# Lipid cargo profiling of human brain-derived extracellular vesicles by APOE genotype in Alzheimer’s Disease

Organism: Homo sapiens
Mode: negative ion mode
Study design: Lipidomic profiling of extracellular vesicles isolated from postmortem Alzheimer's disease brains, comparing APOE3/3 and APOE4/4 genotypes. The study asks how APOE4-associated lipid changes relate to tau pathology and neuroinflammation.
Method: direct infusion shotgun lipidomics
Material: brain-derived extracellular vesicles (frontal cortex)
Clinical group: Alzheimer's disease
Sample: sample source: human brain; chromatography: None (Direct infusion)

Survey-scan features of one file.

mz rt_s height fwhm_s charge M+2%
734.944 51 8.6e4 4 - -
987.844 51 1.6e5 18 - -
759.942 51 9.6e4 5 - -
772.552 51 8.6e4 12 - -
864.652 52 8.1e4 13 - -
790.539 52 1.0e5 8 - -
796.563 59 8.4e4 8 - -
634.950 61 1.3e5 3 - -
709.946 61 1.2e5 8 - -
683.596 65 2.8e5 10 - -
862.657 65 2.7e5 10 1 -
860.641 65 2.6e5 10 1 25
790.539 65 1.4e5 7 - -
793.602 65 1.3e5 10 - -
630.542 65 1.3e5 10 - -
888.671 65 8.2e4 10 - -
676.949 67 9.4e4 2 - -
796.563 69 9.2e4 2 - -
907.640 70 2.9e5 10 - -
846.551 70 1.9e5 10 1 -
825.550 70 1.7e5 10 - -
917.661 70 1.5e5 10 - -
813.551 70 1.3e5 10 - -
910.556 70 1.1e5 10 - -
809.519 70 1.1e5 10 - -
891.646 70 1.0e5 10 - -
919.640 70 1.0e5 5 - -
833.521 70 9.8e4 9 - -
835.570 70 9.0e4 10 - -
802.524 70 8.9e4 11 1 -
775.534 70 8.7e4 10 - -
858.661 70 8.3e4 11 - -
747.500 71 1.2e5 10 - -
892.536 72 8.7e4 10 - -
767.545 75 9.5e4 8 - -
659.949 75 1.6e5 3 - -
742.942 75 1.3e5 2 - -
551.957 75 9.5e4 3 - -
725.940 75 8.4e4 3 - -
775.551 76 2.6e5 16 - -
852.578 76 1.6e5 21 - -
791.558 76 1.0e5 3 - -
740.502 76 8.5e4 31 - -
861.644 76 1.4e5 21 - -
845.650 76 1.3e5 16 - -
751.550 79 1.4e5 21 - -
916.658 83 2.8e5 21 - -
861.552 83 2.0e5 13 - -
884.540 83 1.6e5 11 - -
933.538 83 1.2e5 9 - -
835.570 83 1.1e5 3 - -
837.585 83 1.0e5 16 1 -
932.525 83 1.0e5 3 - -
942.811 83 9.8e4 15 - -
853.581 83 9.6e4 5 - -
882.515 83 9.0e4 6 - -
813.551 84 1.6e5 13 - -
717.943 84 9.6e4 3 - -
796.564 84 9.3e4 6 - -
818.491 85 8.8e4 21 - -
862.556 86 8.9e4 19 - -
750.545 91 2.7e5 3 - -
820.566 91 2.1e5 21 - -
726.546 91 2.0e5 5 1 -
700.530 91 1.5e5 30 1 -
742.542 91 1.3e5 3 - -
771.535 91 1.2e5 18 - -
774.546 91 1.1e5 5 - -
716.526 91 1.1e5 21 1 -
744.558 91 1.1e5 9 - -
858.662 91 1.0e5 3 - -
790.539 91 1.4e5 6 - -
791.544 91 1.3e5 5 1 84
941.808 91 1.2e5 3 - -
659.552 91 9.0e4 15 1 -
833.521 91 8.2e4 3 - -
586.498 100 2.7e5 5 - -
848.640 100 1.1e5 6 - -
768.569 100 9.7e4 8 - -
858.661 100 8.5e4 6 - -
876.672 100 8.1e4 5 - -
609.951 101 2.0e5 4 - -
576.955 101 1.9e5 3 - -
692.944 101 1.5e5 8 - -
792.939 101 1.3e5 3 - -
634.949 101 1.3e5 10 - -
601.954 101 1.1e5 4 - -
711.480 101 1.1e5 3 - -
759.942 101 1.1e5 3 - -
875.931 101 8.2e4 3 - -
777.567 104 4.2e5 5 1 18
684.608 104 2.5e5 11 - -
834.566 104 1.6e5 11 - -
793.537 104 1.4e5 23 - -
842.594 104 1.3e5 5 - -
888.563 104 1.3e5 5 - -
837.585 104 1.2e5 5 1 -
796.517 104 1.1e5 11 - -
840.535 104 8.3e4 5 - -
845.568 104 8.2e4 3 - -
863.660 104 1.7e5 10 - -
921.656 104 1.2e5 3 - -
725.998 107 2.8e5 12 - -
584.953 107 1.2e5 5 - -
766.573 116 3.1e5 12 - -
847.648 116 2.8e5 12 1 57
820.566 116 2.3e5 9 1 -
726.546 116 2.1e5 10 - -
766.541 116 2.1e5 9 1 -
941.808 116 1.4e5 7 1 -
793.601 116 1.3e5 12 1 -
818.491 116 9.6e4 9 - -
797.568 116 9.2e4 9 - -
864.652 116 8.6e4 9 1 -
788.547 117 6.2e6 9 1 10
671.269 117 3.9e6 10 1 -
885.552 117 3.5e6 9 1 14
834.531 117 2.8e6 9 1 25
794.549 117 2.6e6 9 1 29
600.514 117 1.9e6 11 1 32
888.626 117 1.1e6 7 1 22
768.533 117 1.0e6 9 1 28
838.563 117 7.5e5 9 1 23
810.531 117 6.7e5 9 1 -
682.592 117 6.7e5 9 1 26
906.637 117 6.4e5 7 1 15
787.535 117 6.2e5 5 - -
904.621 117 5.2e5 7 1 -
760.515 117 5.0e5 5 1 25
848.546 117 4.8e5 9 1 23
857.521 117 4.7e5 9 1 13
628.545 117 4.6e5 12 1 33
822.581 117 4.5e5 8 1 -
747.520 117 4.5e5 5 1 -
598.498 117 4.5e5 12 1 31
749.536 117 4.4e5 7 1 10
784.552 117 4.1e5 5 1 -
814.563 117 4.0e5 9 - -
816.579 117 3.8e5 7 1 14
572.483 117 3.7e5 7 1 31
902.642 117 3.7e5 7 1 27
737.539 117 3.5e5 7 - -
758.536 117 3.3e5 5 1 -
812.547 117 3.0e5 9 1 -
725.495 117 3.0e5 4 - -
883.537 117 3.0e5 7 1 -
844.646 117 2.8e5 7 - -
916.658 117 2.8e5 9 - -
800.547 117 2.7e5 5 - -
792.534 117 2.7e5 7 - -
806.534 117 2.5e5 7 1 14
774.530 117 2.4e5 7 1 -
775.551 117 2.4e5 12 1 -
766.518 117 2.4e5 9 - -
773.536 117 2.4e5 5 - -
932.653 117 2.3e5 8 1 26
816.534 117 2.2e5 7 1 44
836.582 117 2.2e5 7 - -
802.562 117 2.1e5 9 1 -
909.552 117 2.1e5 4 1 -
723.983 117 2.0e5 4 - -
846.551 117 2.0e5 7 1 -
673.483 117 2.0e5 4 1 -
767.567 117 2.0e5 8 - -
679.509 117 1.8e5 7 1 -
852.578 117 1.7e5 4 1 -
656.577 117 1.7e5 7 1 -
920.653 117 1.7e5 5 - -
702.518 117 1.7e5 4 - -
931.522 117 1.6e5 4 - -
629.493 117 1.6e5 12 - -
822.531 117 1.5e5 10 1 -
918.637 117 1.5e5 7 1 -
780.519 117 1.5e5 9 1 -
716.526 117 1.4e5 7 - -
886.609 117 1.3e5 4 1 -
742.541 117 1.3e5 7 1 -
712.990 117 1.2e5 4 - -
587.502 117 1.2e5 7 - -
653.303 117 1.2e5 4 - -
607.363 117 1.1e5 17 1 -
727.509 117 1.1e5 5 - -
826.518 117 1.1e5 5 1 -
892.536 117 1.1e5 5 1 -
878.606 117 1.1e5 7 1 -
913.584 117 1.1e5 5 - -
739.535 117 1.1e5 7 - -
657.525 117 1.0e5 12 1 -
833.521 117 1.0e5 9 - -
835.570 117 9.9e4 4 - -
802.523 117 9.8e4 4 1 77
850.526 117 9.5e4 5 1 -
764.525 117 9.1e4 7 - -
601.500 117 8.8e4 7 - -
858.661 117 8.6e4 9 - -
844.611 117 8.6e4 5 - -
792.557 117 8.5e4 6 - -
658.240 117 8.3e4 7 - -
748.502 117 8.3e4 4 - -
876.627 117 8.1e4 5 1 -
